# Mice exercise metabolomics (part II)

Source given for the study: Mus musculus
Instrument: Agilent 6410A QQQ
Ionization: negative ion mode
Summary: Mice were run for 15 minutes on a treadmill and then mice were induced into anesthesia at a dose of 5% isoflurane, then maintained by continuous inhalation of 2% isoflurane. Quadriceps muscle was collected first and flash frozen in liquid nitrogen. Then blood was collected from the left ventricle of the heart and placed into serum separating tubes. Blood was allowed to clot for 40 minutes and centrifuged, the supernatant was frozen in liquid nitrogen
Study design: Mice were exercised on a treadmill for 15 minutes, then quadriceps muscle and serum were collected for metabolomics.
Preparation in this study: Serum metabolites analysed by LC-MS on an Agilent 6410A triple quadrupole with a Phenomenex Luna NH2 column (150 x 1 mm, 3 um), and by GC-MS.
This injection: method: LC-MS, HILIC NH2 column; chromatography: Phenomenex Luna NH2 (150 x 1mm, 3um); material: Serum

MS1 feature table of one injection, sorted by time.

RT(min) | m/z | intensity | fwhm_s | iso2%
30.79 | 310.913 | 1.2e3 | 7 | -
30.79 | 423.225 | 1.2e3 | 15 | -
30.80 | 225.089 | 1.5e3 | 11 | -
30.80 | 279.167 | 1.2e3 | 9 | -
30.82 | 275.122 | 2.2e3 | 46 | -
30.82 | 361.198 | 2.0e3 | 29 | -
30.82 | 224.926 | 1.8e3 | 37 | -
30.82 | 273.140 | 1.7e3 | 8 | -
30.82 | 419.216 | 1.6e3 | 33 | -
30.82 | 315.158 | 1.5e3 | 23 | -
30.82 | 357.197 | 1.4e3 | 5 | -
30.82 | 549.298 | 1.3e3 | 26 | -
30.82 | 459.264 | 1.3e3 | 19 | -
30.82 | 481.252 | 1.3e3 | 11 | -
30.82 | 305.163 | 1.2e3 | 11 | -
30.84 | 325.190 | 1.9e3 | 13 | -
30.84 | 507.285 | 1.3e3 | 6 | -
30.85 | 253.030 | 2.3e3 | 16 | -
30.85 | 449.244 | 1.8e3 | 48 | -
30.85 | 405.214 | 1.8e3 | 31 | -
30.87 | 333.166 | 2.4e3 | 48 | -
30.87 | 351.217 | 1.9e3 | 21 | -
30.87 | 259.124 | 1.9e3 | 11 | -
30.89 | 181.000 | 1.4e3 | 41 | -
30.90 | 373.196 | 2.4e3 | 154 | -
30.90 | 173.050 | 1.8e3 | 12 | -
30.90 | 171.110 | 1.5e3 | 16 | -
30.90 | 297.148 | 1.4e3 | 8 | -
30.92 | 447.241 | 2.2e3 | 36 | -
30.92 | 509.274 | 1.3e3 | 4 | -
30.92 | 133.005 | 1.2e3 | 104 | -
30.94 | 241.117 | 2.3e3 | 27 | -
30.94 | 403.210 | 2.1e3 | 71 | -
30.94 | 421.221 | 2.1e3 | 53 | -
30.94 | 417.223 | 1.9e3 | 23 | -
30.95 | 331.162 | 1.7e3 | 9 | -
30.95 | 357.186 | 1.4e3 | 12 | -
30.95 | 415.230 | 1.3e3 | 14 | -
30.97 | 435.232 | 2.2e3 | 75 | -
30.99 | 241.119 | 2.2e3 | 38 | -
30.99 | 351.222 | 1.7e3 | 26 | -
30.99 | 141.023 | 1.5e3 | 28 | -
30.99 | 555.286 | 1.2e3 | 24 | -
31.00 | 477.260 | 1.6e3 | 22 | -
31.00 | 481.244 | 1.2e3 | 15 | -
31.02 | 173.048 | 1.8e3 | 13 | -
31.02 | 289.134 | 1.7e3 | 22 | -
31.02 | 507.278 | 1.3e3 | 12 | -
31.02 | 225.169 | 1.2e3 | 32 | -
31.04 | 347.179 | 2.4e3 | 38 | -
31.04 | 224.928 | 1.9e3 | 18 | -
31.04 | 433.242 | 1.4e3 | 8 | -
31.04 | 525.279 | 1.2e3 | 11 | -
31.05 | 130.999 | 1.5e3 | 14 | -
31.05 | 537.279 | 1.3e3 | 9 | -
31.07 | 347.176 | 1.9e3 | 9 | -
31.07 | 409.213 | 1.8e3 | 66 | -
31.09 | 185.161 | 1.8e3 | 62 | -
31.09 | 331.167 | 1.5e3 | 6 | -
31.09 | 195.042 | 1.3e3 | 16 | -
31.09 | 334.159 | 1.3e3 | 29 | -
31.09 | 261.138 | 1.2e3 | 25 | -
31.10 | 253.032 | 2.4e3 | 22 | -
31.10 | 477.254 | 1.6e3 | 28 | -
31.12 | 461.257 | 1.6e3 | 11 | -
31.12 | 445.238 | 1.5e3 | 31 | -
31.12 | 318.162 | 1.5e3 | 6 | -
31.12 | 565.310 | 1.2e3 | 36 | -
31.14 | 329.168 | 1.8e3 | 7 | -
31.14 | 345.167 | 1.8e3 | 8 | -
31.14 | 475.266 | 1.6e3 | 9 | -
31.14 | 465.249 | 1.5e3 | 10 | -
31.14 | 210.939 | 1.3e3 | 25 | -
31.15 | 258.929 | 1.7e3 | 83 | -
31.15 | 326.043 | 1.3e3 | 19 | -
31.17 | 174.067 | 1.8e3 | 80 | -
31.17 | 185.093 | 1.7e3 | 27 | -
31.17 | 507.284 | 1.5e3 | 9 | -
31.17 | 377.201 | 1.2e3 | 13 | -
31.19 | 405.217 | 1.8e3 | 24 | -
31.19 | 343.179 | 1.4e3 | 12 | -
31.19 | 197.001 | 1.3e3 | 16 | -
31.19 | 295.169 | 1.3e3 | 6 | -
31.20 | 336.906 | 2.1e3 | 153 | -
31.20 | 463.247 | 1.8e3 | 22 | -
31.20 | 279.168 | 1.8e3 | 17 | -
31.22 | 197.005 | 1.4e3 | 41 | -
31.24 | 259.129 | 1.7e3 | 9 | -
31.24 | 205.062 | 1.3e3 | 43 | -
31.24 | 267.240 | 1.2e3 | 47 | -
31.25 | 433.244 | 1.8e3 | 15 | -
31.25 | 121.036 | 1.7e3 | 137 | -
31.25 | 226.923 | 1.4e3 | 81 | -
31.25 | 286.111 | 1.3e3 | 35 | -
31.27 | 431.233 | 1.9e3 | 27 | -
31.27 | 351.218 | 1.8e3 | 14 | -
31.27 | 357.199 | 1.8e3 | 8 | -
31.27 | 311.172 | 1.6e3 | 52 | -
31.27 | 537.272 | 1.3e3 | 7 | -
31.29 | 357.191 | 1.7e3 | 9 | -
31.29 | 213.185 | 1.7e3 | 15 | -
31.29 | 539.283 | 1.6e3 | 32 | -
31.29 | 527.285 | 1.3e3 | 41 | -
31.30 | 317.165 | 2.0e3 | 6 | -
31.30 | 282.259 | 1.4e3 | 40 | -
31.32 | 173.045 | 1.8e3 | 14 | -
31.32 | 230.994 | 1.6e3 | 49 | -
31.34 | 208.942 | 2.2e3 | 166 | -
31.34 | 215.100 | 2.0e3 | 86 | -
31.34 | 495.259 | 1.3e3 | 30 | -
31.35 | 447.236 | 2.2e3 | 11 | -
31.37 | 331.165 | 1.8e3 | 23 | -
31.37 | 315.155 | 1.7e3 | 14 | -
31.37 | 289.137 | 1.6e3 | 9 | -
31.37 | 415.229 | 1.3e3 | 8 | -
31.39 | 275.118 | 2.3e3 | 17 | -
31.39 | 185.093 | 1.7e3 | 11 | -
31.39 | 173.082 | 1.5e3 | 7 | -
31.39 | 539.289 | 1.3e3 | 9 | -
31.39 | 474.282 | 1.2e3 | 35 | -
31.40 | 345.168 | 2.1e3 | 44 | -
31.40 | 417.226 | 1.6e3 | 19 | -
31.40 | 363.193 | 1.3e3 | 23 | -
31.40 | 334.159 | 1.2e3 | 11 | -
31.40 | 475.269 | 1.2e3 | 7 | -
31.42 | 387.203 | 1.6e3 | 17 | -
31.42 | 141.020 | 1.6e3 | 23 | -
31.42 | 267.238 | 1.2e3 | 13 | -
31.42 | 379.212 | 1.2e3 | 16 | -
31.44 | 359.186 | 1.6e3 | 49 | -
31.44 | 505.269 | 1.3e3 | 8 | -
31.44 | 519.277 | 1.3e3 | 23 | -
31.45 | 407.204 | 2.2e3 | 23 | -
31.45 | 286.920 | 2.0e3 | 73 | -
31.45 | 329.167 | 1.8e3 | 22 | -
31.45 | 217.111 | 1.3e3 | 22 | -
31.45 | 401.209 | 1.3e3 | 10 | -
31.45 | 503.272 | 1.2e3 | 11 | -
31.47 | 253.028 | 2.3e3 | 102 | -
31.47 | 307.198 | 1.9e3 | 12 | -
31.47 | 224.926 | 1.9e3 | 46 | -
31.47 | 325.186 | 1.9e3 | 66 | -
31.47 | 251.134 | 1.9e3 | 42 | -
31.47 | 489.274 | 1.6e3 | 34 | -
31.47 | 521.276 | 1.4e3 | 53 | -
31.47 | 509.270 | 1.4e3 | 30 | -
31.47 | 334.155 | 1.3e3 | 26 | -
31.47 | 459.247 | 1.2e3 | 14 | -
31.49 | 271.105 | 2.3e3 | 12 | -
31.49 | 329.173 | 1.7e3 | 8 | -
31.49 | 461.255 | 1.6e3 | 11 | -
31.49 | 423.216 | 1.5e3 | 10 | -
31.49 | 255.032 | 1.3e3 | 8 | -
31.50 | 317.165 | 2.0e3 | 9 | -
31.52 | 351.223 | 2.1e3 | 25 | -
31.52 | 447.240 | 2.1e3 | 9 | -
31.52 | 493.260 | 1.8e3 | 129 | -
31.52 | 289.133 | 1.6e3 | 9 | -
31.52 | 266.160 | 1.3e3 | 56 | -
31.54 | 271.111 | 2.3e3 | 24 | -
31.54 | 130.999 | 1.6e3 | 29 | -
31.54 | 213.188 | 1.5e3 | 8 | -
31.54 | 507.283 | 1.5e3 | 23 | -
31.54 | 387.202 | 1.4e3 | 6 | -
31.57 | 241.116 | 2.3e3 | 34 | -
31.57 | 341.119 | 2.1e3 | 5 | -
31.57 | 375.193 | 2.1e3 | 100 | -
31.57 | 317.169 | 1.9e3 | 6 | -
31.57 | 505.273 | 1.6e3 | 18 | -
31.57 | 465.248 | 1.5e3 | 6 | -
31.57 | 299.164 | 1.5e3 | 8 | -
31.57 | 523.284 | 1.3e3 | 19 | -
31.59 | 331.159 | 1.6e3 | 4 | -
31.59 | 261.136 | 1.5e3 | 12 | -
31.60 | 337.210 | 2.1e3 | 11 | -
31.60 | 539.275 | 1.5e3 | 13 | -
31.60 | 479.258 | 1.5e3 | 78 | -
31.60 | 295.169 | 1.4e3 | 22 | -
31.60 | 483.267 | 1.3e3 | 8 | -
31.60 | 423.224 | 1.2e3 | 7 | -
31.62 | 361.193 | 1.8e3 | 51 | -
31.62 | 469.258 | 1.2e3 | 10 | -
31.64 | 357.191 | 1.6e3 | 27 | -
31.65 | 359.182 | 2.1e3 | 7 | -
31.65 | 289.138 | 2.0e3 | 9 | -
31.65 | 325.192 | 1.9e3 | 17 | -
31.65 | 387.204 | 1.6e3 | 17 | -
31.65 | 463.241 | 1.5e3 | 12 | -
31.65 | 495.265 | 1.3e3 | 28 | -
31.65 | 267.238 | 1.2e3 | 18 | -
31.67 | 417.228 | 1.5e3 | 5 | -
31.67 | 187.106 | 1.5e3 | 24 | -
31.67 | 415.227 | 1.4e3 | 19 | -
31.70 | 341.124 | 2.1e3 | 9 | -
31.70 | 311.169 | 1.2e3 | 7 | -
31.70 | 539.287 | 1.2e3 | 16 | -
31.70 | 297.147 | 1.2e3 | 32 | -
31.72 | 259.128 | 1.9e3 | 26 | -
31.72 | 286.111 | 1.5e3 | 45 | -
31.72 | 395.219 | 1.2e3 | 11 | -
31.74 | 171.109 | 1.8e3 | 9 | -
31.74 | 141.022 | 1.7e3 | 53 | -
31.74 | 315.155 | 1.7e3 | 16 | -
31.74 | 469.250 | 1.4e3 | 7 | -
31.74 | 385.199 | 1.4e3 | 9 | -
31.74 | 112.992 | 1.3e3 | 114 | -
31.75 | 180.999 | 1.4e3 | 78 | -
31.75 | 459.240 | 1.2e3 | 4 | -
31.75 | 444.979 | 1.2e3 | 51 | -
31.75 | 527.278 | 1.2e3 | 31 | -
31.77 | 509.272 | 1.4e3 | 19 | -
31.77 | 287.123 | 1.3e3 | 13 | -
31.79 | 391.205 | 2.4e3 | 34 | -
31.79 | 417.219 | 1.7e3 | 9 | -
31.79 | 461.255 | 1.5e3 | 12 | -
31.79 | 475.269 | 1.4e3 | 27 | -
31.80 | 241.120 | 2.2e3 | 8 | -
31.80 | 359.188 | 1.6e3 | 14 | -
31.82 | 251.137 | 2.0e3 | 24 | -
31.82 | 431.234 | 1.9e3 | 45 | -
31.82 | 330.995 | 1.5e3 | 77 | -
31.82 | 377.203 | 1.4e3 | 27 | -
31.84 | 491.268 | 1.5e3 | 20 | -
31.84 | 541.288 | 1.3e3 | 52 | -
31.85 | 507.270 | 1.3e3 | 6 | -
31.87 | 307.199 | 2.3e3 | 20 | -
31.87 | 341.119 | 1.9e3 | 18 | -
31.87 | 273.135 | 1.8e3 | 59 | -
31.87 | 481.246 | 1.5e3 | 42 | -
31.87 | 97.072 | 1.3e3 | 94 | -
31.87 | 429.226 | 1.2e3 | 9 | -
31.89 | 115.047 | 1.5e3 | 53 | -
31.89 | 258.927 | 1.2e3 | 8 | -
31.90 | 449.242 | 2.0e3 | 62 | -
31.90 | 447.245 | 1.8e3 | 21 | -
31.90 | 185.160 | 1.4e3 | 5 | -
31.90 | 334.157 | 1.3e3 | 13 | -
31.90 | 563.305 | 1.2e3 | 29 | -
31.90 | 487.270 | 1.2e3 | 16 | -
31.90 | 301.154 | 1.2e3 | 6 | -
31.92 | 173.046 | 1.9e3 | 14 | -
31.92 | 339.189 | 1.4e3 | 13 | -
31.92 | 519.279 | 1.3e3 | 30 | -
31.92 | 694.961 | 1.2e3 | 215 | -
31.94 | 417.080 | 2.1e3 | 60 | -
31.95 | 391.201 | 2.3e3 | 5 | -
31.95 | 377.197 | 1.2e3 | 13 | -
31.97 | 451.234 | 1.6e3 | 20 | -
31.99 | 405.215 | 1.9e3 | 43 | -
31.99 | 351.217 | 1.8e3 | 17 | -
31.99 | 465.255 | 1.8e3 | 12 | -
31.99 | 523.278 | 1.5e3 | 6 | -
32.00 | 415.231 | 1.3e3 | 12 | -
32.00 | 211.137 | 1.3e3 | 18 | -
32.00 | 217.113 | 1.2e3 | 20 | -
32.02 | 289.135 | 1.6e3 | 8 | -
32.02 | 461.252 | 1.5e3 | 8 | -
32.02 | 349.187 | 1.4e3 | 15 | -
32.02 | 521.272 | 1.3e3 | 20 | -
32.04 | 271.109 | 2.2e3 | 12 | -
32.04 | 417.213 | 1.7e3 | 20 | -
32.04 | 277.137 | 1.4e3 | 31 | -
32.04 | 330.992 | 1.4e3 | 61 | -
32.04 | 429.217 | 1.3e3 | 7 | -
32.04 | 139.081 | 1.2e3 | 9 | -
32.04 | 537.279 | 1.2e3 | 36 | -
32.04 | 305.164 | 1.2e3 | 14 | -
32.05 | 403.208 | 2.0e3 | 99 | -
32.05 | 541.291 | 1.2e3 | 40 | -
32.05 | 563.298 | 1.2e3 | 7 | -
32.07 | 331.162 | 1.7e3 | 12 | -
32.07 | 519.271 | 1.2e3 | 14 | -
32.09 | 131.002 | 1.4e3 | 8 | -
32.09 | 469.241 | 1.3e3 | 15 | -
32.12 | 317.165 | 2.2e3 | 64 | -
32.12 | 185.093 | 1.9e3 | 12 | -
32.12 | 361.193 | 1.8e3 | 29 | -
32.12 | 435.235 | 1.8e3 | 48 | -
32.12 | 419.216 | 1.8e3 | 50 | -
32.12 | 359.184 | 1.8e3 | 16 | -
32.12 | 463.236 | 1.8e3 | 12 | -
32.12 | 325.188 | 1.8e3 | 76 | -
32.12 | 481.253 | 1.3e3 | 18 | -
32.12 | 531.287 | 1.2e3 | 26 | -
32.12 | 261.139 | 1.2e3 | 10 | -
32.14 | 451.242 | 1.5e3 | 15 | -
32.14 | 509.273 | 1.3e3 | 22 | -
32.15 | 267.239 | 1.3e3 | 58 | -
32.15 | 555.290 | 1.2e3 | 19 | -
32.17 | 447.238 | 1.9e3 | 9 | -
32.17 | 225.085 | 1.7e3 | 7 | -
32.17 | 225.117 | 1.5e3 | 7 | -
32.17 | 475.263 | 1.5e3 | 21 | -
32.17 | 192.076 | 1.4e3 | 9 | -
32.17 | 491.277 | 1.2e3 | 7 | -
32.17 | 291.134 | 1.2e3 | 11 | -
32.19 | 347.179 | 2.5e3 | 76 | -
32.19 | 173.047 | 1.9e3 | 16 | -
32.19 | 251.134 | 1.7e3 | 7 | -
32.19 | 415.224 | 1.3e3 | 7 | -
32.19 | 501.263 | 1.2e3 | 15 | -
32.20 | 275.120 | 2.2e3 | 39 | -
32.20 | 447.245 | 1.7e3 | 9 | -
32.20 | 539.282 | 1.6e3 | 28 | -
32.22 | 341.118 | 1.9e3 | 8 | -
32.22 | 505.269 | 1.5e3 | 12 | -
32.22 | 453.240 | 1.3e3 | 10 | -
32.22 | 334.158 | 1.3e3 | 20 | -
32.24 | 387.201 | 1.8e3 | 27 | -
32.24 | 477.260 | 1.6e3 | 13 | -
32.24 | 339.195 | 1.6e3 | 45 | -
32.24 | 279.241 | 1.2e3 | 10 | -
32.25 | 215.099 | 1.9e3 | 8 | -
32.25 | 483.258 | 1.3e3 | 22 | -
32.25 | 318.161 | 1.3e3 | 98 | -
32.25 | 503.265 | 1.3e3 | 24 | -
32.27 | 409.214 | 2.1e3 | 31 | -
32.27 | 185.089 | 2.0e3 | 9 | -
32.27 | 277.137 | 1.4e3 | 17 | -
32.29 | 173.085 | 1.8e3 | 42 | -
32.29 | 465.246 | 1.7e3 | 21 | -
32.29 | 519.272 | 1.3e3 | 8 | -
32.29 | 401.216 | 1.2e3 | 14 | -
32.30 | 421.220 | 2.1e3 | 54 | -
32.30 | 507.284 | 1.4e3 | 6 | -
32.30 | 280.992 | 1.4e3 | 78 | -
32.32 | 307.202 | 2.1e3 | 9 | -
32.32 | 331.163 | 1.9e3 | 16 | -
32.32 | 431.227 | 1.8e3 | 25 | -
32.32 | 292.899 | 1.7e3 | 80 | -
32.32 | 201.084 | 1.3e3 | 57 | -
32.32 | 521.278 | 1.3e3 | 19 | -
32.32 | 381.229 | 1.2e3 | 8 | -
32.34 | 251.138 | 1.5e3 | 12 | -
32.34 | 445.244 | 1.5e3 | 7 | -
32.35 | 489.268 | 1.5e3 | 25 | -
32.35 | 451.236 | 1.4e3 | 20 | -
32.35 | 509.270 | 1.4e3 | 7 | -
32.35 | 367.363 | 1.3e3 | 56 | -
32.37 | 129.062 | 2.4e3 | 196 | -
32.37 | 241.116 | 2.3e3 | 16 | -
32.37 | 289.133 | 1.8e3 | 40 | -
32.37 | 143.078 | 1.8e3 | 141 | -
32.39 | 241.120 | 2.3e3 | 13 | -
32.39 | 477.252 | 1.8e3 | 22 | -
32.39 | 417.220 | 1.7e3 | 11 | -
32.39 | 507.277 | 1.4e3 | 16 | -
32.39 | 413.209 | 1.2e3 | 5 | -
32.39 | 483.249 | 1.2e3 | 16 | -
32.40 | 419.219 | 1.7e3 | 10 | -
32.40 | 341.118 | 1.6e3 | 10 | -
32.40 | 409.210 | 1.6e3 | 25 | -
32.42 | 194.936 | 2.4e3 | 12 | -
32.42 | 351.221 | 1.8e3 | 9 | -
32.42 | 130.999 | 1.5e3 | 68 | -
32.42 | 363.185 | 1.3e3 | 19 | -
32.42 | 429.228 | 1.3e3 | 8 | -
32.44 | 361.193 | 1.7e3 | 15 | -
32.44 | 433.239 | 1.6e3 | 9 | -
32.44 | 437.226 | 1.2e3 | 14 | -
32.44 | 301.158 | 1.2e3 | 24 | -
32.45 | 271.106 | 2.2e3 | 18 | -
32.45 | 345.167 | 2.1e3 | 25 | -
32.45 | 415.226 | 1.3e3 | 9 | -
32.45 | 533.283 | 1.2e3 | 24 | -
32.47 | 259.129 | 1.8e3 | 11 | -
32.47 | 315.155 | 1.8e3 | 44 | -
32.47 | 279.168 | 1.5e3 | 31 | -
32.49 | 509.274 | 1.6e3 | 28 | -
32.49 | 349.192 | 1.3e3 | 19 | -
32.49 | 261.138 | 1.2e3 | 6 | -
32.50 | 185.162 | 1.9e3 | 32 | -
32.50 | 131.001 | 1.6e3 | 41 | -
32.52 | 243.129 | 1.6e3 | 12 | -
32.52 | 334.157 | 1.3e3 | 13 | -
32.54 | 447.237 | 2.1e3 | 16 | -
32.54 | 409.215 | 1.6e3 | 27 | -
32.54 | 156.953 | 1.4e3 | 6 | -
32.55 | 279.239 | 1.4e3 | 144 | -
32.57 | 241.116 | 2.4e3 | 32 | -
32.57 | 461.253 | 1.9e3 | 32 | -
32.57 | 337.207 | 1.5e3 | 39 | -
32.57 | 286.114 | 1.4e3 | 9 | -
32.57 | 217.110 | 1.2e3 | 10 | -
32.59 | 185.091 | 2.0e3 | 19 | -
32.59 | 431.226 | 1.7e3 | 10 | -
32.59 | 806.991 | 1.2e3 | 229 | -
32.60 | 251.137 | 1.8e3 | 46 | -
32.60 | 453.241 | 1.4e3 | 20 | -
32.60 | 523.276 | 1.4e3 | 13 | -
32.64 | 307.200 | 2.1e3 | 63 | -
32.64 | 215.097 | 1.8e3 | 6 | -
32.64 | 421.217 | 1.8e3 | 15 | -
32.64 | 230.994 | 1.5e3 | 67 | -
32.64 | 483.256 | 1.3e3 | 30 | -
32.64 | 261.133 | 1.2e3 | 15 | -
32.64 | 393.212 | 1.2e3 | 12 | -
32.65 | 417.217 | 1.7e3 | 18 | -
32.65 | 481.246 | 1.5e3 | 35 | -
32.65 | 297.252 | 1.2e3 | 12 | -
